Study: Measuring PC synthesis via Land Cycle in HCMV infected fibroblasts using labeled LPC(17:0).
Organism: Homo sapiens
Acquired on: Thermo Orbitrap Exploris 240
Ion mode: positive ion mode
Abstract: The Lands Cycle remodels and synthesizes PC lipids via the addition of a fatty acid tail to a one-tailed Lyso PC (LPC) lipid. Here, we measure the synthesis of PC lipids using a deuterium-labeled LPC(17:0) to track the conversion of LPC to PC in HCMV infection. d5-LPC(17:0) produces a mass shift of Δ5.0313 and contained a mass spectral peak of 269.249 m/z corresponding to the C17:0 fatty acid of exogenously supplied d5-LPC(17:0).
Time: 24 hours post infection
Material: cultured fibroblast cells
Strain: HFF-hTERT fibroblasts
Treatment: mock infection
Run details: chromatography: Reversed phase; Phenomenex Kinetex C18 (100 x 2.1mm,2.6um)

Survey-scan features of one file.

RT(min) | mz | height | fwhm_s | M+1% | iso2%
8.14 | 864.5720 | 1.3e5 | 5 | - | -
8.14 | 712.6256 | 1.1e5 | 6 | - | -
8.14 | 393.2906 | 1.1e5 | 4 | - | -
8.14 | 1238.9280 | 8.9e4 | 2 | - | -
8.14 | 996.7326 | 7.6e4 | 3 | - | -
8.15 | 864.6475 | 7.0e5 | 16 | 66 | -
8.15 | 772.6652 | 4.7e5 | 4 | - | -
8.15 | 1202.7937 | 2.6e5 | 4 | 56 | -
8.15 | 982.7162 | 2.1e5 | 4 | 77 | -
8.15 | 616.4632 | 1.6e5 | 17 | - | -
8.15 | 804.5483 | 1.3e5 | 5 | - | -
8.15 | 425.1745 | 6.7e4 | 7 | - | -
8.16 | 580.5662 | 1.8e5 | 4 | - | -
8.17 | 802.5729 | 4.5e5 | 9 | 55 | -
8.17 | 562.5558 | 3.3e5 | 4 | 51 | -
8.17 | 638.5718 | 1.1e5 | 7 | - | -
8.18 | 1162.8191 | 7.3e5 | 4 | 67 | -
8.18 | 1184.8003 | 5.7e5 | 4 | 59 | 26
8.18 | 816.5736 | 1.4e5 | 10 | - | -
8.18 | 986.7504 | 1.4e5 | 4 | - | -
8.19 | 792.5654 | 1.3e5 | 14 | - | -
8.19 | 797.6517 | 1.2e5 | 8 | - | -
8.19 | 892.6023 | 1.1e5 | 11 | - | -
8.20 | 682.6825 | 8.8e5 | 4 | 42 | -
8.20 | 1427.0191 | 8.1e5 | 2 | - | -
8.20 | 852.6477 | 7.2e5 | 12 | 70 | -
8.20 | 607.3909 | 6.5e5 | 4 | 38 | -
8.20 | 1413.0056 | 5.4e5 | 2 | 126 | 52
8.20 | 701.4098 | 5.1e5 | 5 | 43 | -
8.20 | 694.4965 | 4.9e5 | 2 | 29 | -
8.20 | 822.6355 | 4.7e5 | 13 | - | -
8.20 | 774.5398 | 3.9e5 | 6 | 57 | -
8.20 | 762.5584 | 3.4e5 | 4 | 52 | -
8.20 | 1429.0279 | 3.1e5 | 3 | - | -
8.20 | 761.7119 | 3.1e5 | 3 | - | -
8.20 | 762.6279 | 3.0e5 | 10 | - | -
8.20 | 1347.8812 | 2.8e5 | 3 | - | -
8.20 | 778.5907 | 2.8e5 | 2 | - | -
8.20 | 668.6667 | 2.4e5 | 4 | - | -
8.20 | 615.5719 | 1.5e5 | 6 | - | -
8.20 | 640.6355 | 1.2e5 | 3 | - | -
8.20 | 341.2687 | 1.1e5 | 22 | - | -
8.20 | 1071.7612 | 9.9e4 | 2 | - | -
8.20 | 1061.6233 | 8.2e4 | 4 | - | -
8.21 | 798.6814 | 9.1e5 | 4 | - | -
8.21 | 572.5248 | 8.1e5 | 4 | 40 | -
8.21 | 577.4802 | 8.0e5 | 4 | 31 | -
8.21 | 656.6185 | 7.6e5 | 4 | 43 | -
8.21 | 660.5923 | 7.2e5 | 4 | 51 | -
8.21 | 537.4873 | 5.6e5 | 4 | 44 | -
8.21 | 593.5975 | 4.3e5 | 4 | 38 | -
8.21 | 824.5532 | 1.9e5 | 9 | - | -
8.21 | 479.3193 | 1.8e5 | 12 | - | -
8.21 | 847.6668 | 1.6e5 | 9 | - | -
8.21 | 274.2741 | 1.4e5 | 3 | - | -
8.21 | 642.6025 | 1.3e5 | 4 | - | -
8.21 | 899.8031 | 1.3e5 | 4 | - | -
8.21 | 542.4261 | 1.3e5 | 23 | - | -
8.21 | 1062.6263 | 1.2e5 | 3 | - | -
8.21 | 844.6635 | 1.2e5 | 9 | - | -
8.22 | 666.6869 | 9.3e5 | 6 | 55 | 17
8.22 | 392.2878 | 6.5e5 | 852 | - | -
8.22 | 885.7866 | 3.4e5 | 4 | 56 | -
8.22 | 251.1642 | 9.3e4 | 10 | - | -
8.23 | 652.6713 | 3.5e5 | 4 | - | -
8.23 | 766.6551 | 3.4e5 | 4 | 44 | -
8.23 | 586.4522 | 1.2e5 | 9 | - | -
8.24 | 615.4961 | 6.4e5 | 9 | 51 | -
8.24 | 536.4002 | 1.3e5 | 6 | - | -
8.26 | 652.5883 | 1.1e5 | 7 | - | -
8.26 | 537.1659 | 1.1e5 | 26 | - | -
8.27 | 820.5827 | 8.5e5 | 6 | 50 | -
8.27 | 624.2360 | 5.2e5 | 5 | 54 | 44
8.27 | 857.6788 | 2.1e5 | 9 | 78 | -
8.27 | 339.3452 | 1.3e5 | 62 | - | -
8.27 | 477.4413 | 1.1e5 | 24 | - | -
8.27 | 845.6095 | 1.0e5 | 2 | - | -
8.28 | 694.6343 | 9.3e5 | 9 | 60 | -
8.28 | 792.6716 | 8.7e5 | 3 | 59 | 12
8.28 | 824.6153 | 7.5e5 | 12 | 66 | -
8.28 | 575.5029 | 4.3e5 | 9 | 42 | -
8.28 | 839.6804 | 3.9e5 | 5 | - | -
8.28 | 786.6357 | 3.8e5 | 7 | - | -
8.28 | 1138.8188 | 3.1e5 | 5 | 47 | -
8.28 | 764.6071 | 2.9e5 | 4 | - | -
8.28 | 845.6797 | 2.7e5 | 12 | - | -
8.28 | 630.6189 | 2.5e5 | 4 | 37 | -
8.28 | 876.6708 | 2.2e5 | 4 | - | -
8.28 | 897.7859 | 2.2e5 | 2 | - | -
8.28 | 203.0855 | 2.0e5 | 4 | - | -
8.28 | 879.6694 | 1.9e5 | 9 | - | -
8.28 | 877.6396 | 1.9e5 | 9 | - | -
8.28 | 842.5633 | 1.9e5 | 8 | 62 | -
8.28 | 848.6405 | 1.7e5 | 3 | - | -
8.28 | 575.5513 | 1.2e5 | 3 | - | -
8.28 | 484.3843 | 1.2e5 | 10 | - | -
8.28 | 477.9430 | 1.1e5 | 6 | - | -
8.29 | 203.0811 | 4.6e5 | 6 | - | -
8.29 | 920.6441 | 2.5e5 | 11 | - | -
8.29 | 905.6609 | 2.2e5 | 5 | - | -
8.29 | 891.6613 | 1.8e5 | 7 | - | -
8.29 | 528.4104 | 1.7e5 | 5 | - | -
8.29 | 863.6346 | 1.5e5 | 9 | - | -
8.29 | 846.6245 | 1.2e5 | 13 | - | -
8.29 | 494.4110 | 1.1e5 | 19 | - | -
8.30 | 836.1686 | 5.3e5 | 6 | - | -
8.30 | 900.6478 | 2.1e5 | 6 | - | -
8.30 | 965.6249 | 2.1e5 | 10 | 55 | -
8.30 | 560.4793 | 1.2e5 | 23 | - | -
8.30 | 823.1308 | 1.2e5 | 5 | - | -
8.30 | 869.6625 | 1.1e5 | 6 | - | -
8.30 | 476.4329 | 9.1e4 | 4 | - | -
8.30 | 851.6982 | 8.2e4 | 4 | - | -
8.31 | 893.6264 | 2.7e5 | 9 | 77 | 55
8.31 | 971.6408 | 2.7e5 | 9 | 55 | -
8.31 | 870.1610 | 2.0e5 | 6 | - | -
8.31 | 850.6293 | 2.0e5 | 9 | - | -
8.31 | 419.2430 | 1.5e5 | 18 | - | -
8.31 | 521.3667 | 1.1e5 | 8 | - | -
8.31 | 805.5925 | 9.8e4 | 4 | - | -
8.31 | 877.6720 | 9.0e4 | 2 | - | -
8.31 | 825.1756 | 8.4e4 | 5 | - | -
8.31 | 453.2248 | 8.2e4 | 68 | - | -
8.31 | 531.4613 | 7.4e4 | 8 | - | -
8.32 | 790.5682 | 5.1e5 | 3 | - | -
8.32 | 668.6185 | 3.9e5 | 6 | 53 | -
8.32 | 890.6637 | 2.9e5 | 11 | - | -
8.32 | 687.6661 | 2.9e5 | 5 | 41 | -
8.32 | 426.3192 | 1.9e5 | 9 | 45 | -
8.32 | 568.5346 | 1.7e5 | 4 | - | -
8.32 | 619.4698 | 1.5e5 | 4 | - | -
8.32 | 823.1613 | 1.5e5 | 5 | - | -
8.32 | 878.6637 | 1.3e5 | 9 | - | -
8.33 | 563.5032 | 9.6e5 | 5 | 32 | -
8.33 | 582.5820 | 4.7e5 | 4 | - | -
8.33 | 778.5737 | 4.4e5 | 8 | 47 | -
8.33 | 824.6516 | 3.7e5 | 12 | - | -
8.33 | 897.6348 | 3.5e5 | 7 | 51 | -
8.33 | 603.5719 | 3.3e5 | 6 | 40 | -
8.33 | 851.6386 | 3.2e5 | 6 | - | -
8.33 | 325.2738 | 2.3e5 | 4 | - | -
8.33 | 640.5877 | 2.1e5 | 4 | 47 | -
8.33 | 660.5561 | 1.5e5 | 7 | - | -
8.33 | 833.1596 | 1.3e5 | 7 | - | -
8.33 | 647.5024 | 8.0e4 | 7 | - | -
8.34 | 726.6401 | 1.5e5 | 4 | - | -
8.34 | 609.5304 | 9.9e4 | 5 | - | -
8.34 | 581.5137 | 9.3e4 | 6 | - | -
8.34 | 429.0886 | 8.1e4 | 31 | - | -
8.34 | 872.6365 | 7.6e4 | 21 | - | -
8.34 | 221.1172 | 7.6e4 | 4 | - | -
8.35 | 1150.8182 | 2.0e5 | 5 | 74 | -
8.35 | 792.5884 | 1.8e5 | 6 | - | -
8.35 | 626.5869 | 1.3e5 | 8 | - | -
8.35 | 744.6500 | 1.2e5 | 3 | - | -
8.35 | 1039.6275 | 7.5e4 | 5 | - | -
8.36 | 1172.8008 | 1.5e5 | 6 | 78 | -
8.36 | 818.5639 | 1.1e5 | 5 | - | -
8.36 | 1075.8721 | 8.6e4 | 3 | - | -
8.37 | 632.5977 | 1.5e5 | 4 | - | -
8.37 | 644.5975 | 1.4e5 | 10 | - | -
8.37 | 1033.6121 | 1.0e5 | 8 | - | -
8.37 | 624.6293 | 9.5e4 | 2 | - | -
8.37 | 591.5826 | 9.0e4 | 6 | - | -
8.38 | 786.6819 | 9.2e5 | 4 | - | -
8.38 | 636.5566 | 4.0e5 | 6 | 40 | -
8.38 | 720.6505 | 2.3e5 | 8 | 58 | -
8.38 | 887.8029 | 1.2e5 | 4 | - | -
8.39 | 398.3347 | 6.1e5 | 7 | - | -
8.39 | 809.6706 | 4.3e5 | 4 | - | -
8.39 | 641.5120 | 2.9e5 | 5 | 40 | -
8.39 | 1000.7658 | 2.8e5 | 4 | 56 | -
8.39 | 687.4783 | 1.8e5 | 4 | - | -
8.39 | 696.6140 | 1.6e5 | 4 | 62 | -
8.39 | 596.5973 | 1.2e5 | 5 | - | -
8.39 | 696.7063 | 7.5e4 | 3 | - | -
8.40 | 635.4650 | 5.2e5 | 4 | 39 | -
8.40 | 641.5466 | 3.7e5 | 5 | - | -
8.40 | 636.5922 | 3.3e5 | 5 | 44 | -
8.40 | 1215.9922 | 2.5e5 | 4 | 65 | -
8.40 | 601.5211 | 1.9e5 | 13 | 45 | -
8.40 | 1022.7478 | 1.5e5 | 4 | 70 | -
8.40 | 796.6664 | 1.4e5 | 17 | - | -
8.40 | 788.5512 | 1.2e5 | 10 | - | -
8.40 | 695.7030 | 8.5e4 | 3 | - | -
8.41 | 576.5716 | 5.1e5 | 4 | 40 | -
8.41 | 693.5643 | 3.9e5 | 4 | 48 | -
8.41 | 688.6085 | 3.1e5 | 4 | 40 | -
8.41 | 594.5820 | 3.0e5 | 4 | 56 | -
8.41 | 772.7022 | 2.9e5 | 4 | 42 | -
8.41 | 597.5089 | 2.6e5 | 4 | 36 | -
8.41 | 806.6062 | 2.4e5 | 6 | 56 | -
8.41 | 616.5636 | 1.9e5 | 4 | 44 | -
8.41 | 653.5710 | 1.8e5 | 4 | - | -
8.41 | 828.5872 | 1.4e5 | 7 | 55 | -
8.41 | 477.9430 | 1.0e5 | 12 | - | -
8.42 | 744.5902 | 7.6e5 | 7 | 50 | -
8.42 | 589.5191 | 3.0e5 | 6 | 42 | -
8.42 | 766.5736 | 2.9e5 | 6 | 52 | -
8.42 | 913.8181 | 1.9e5 | 4 | 44 | -
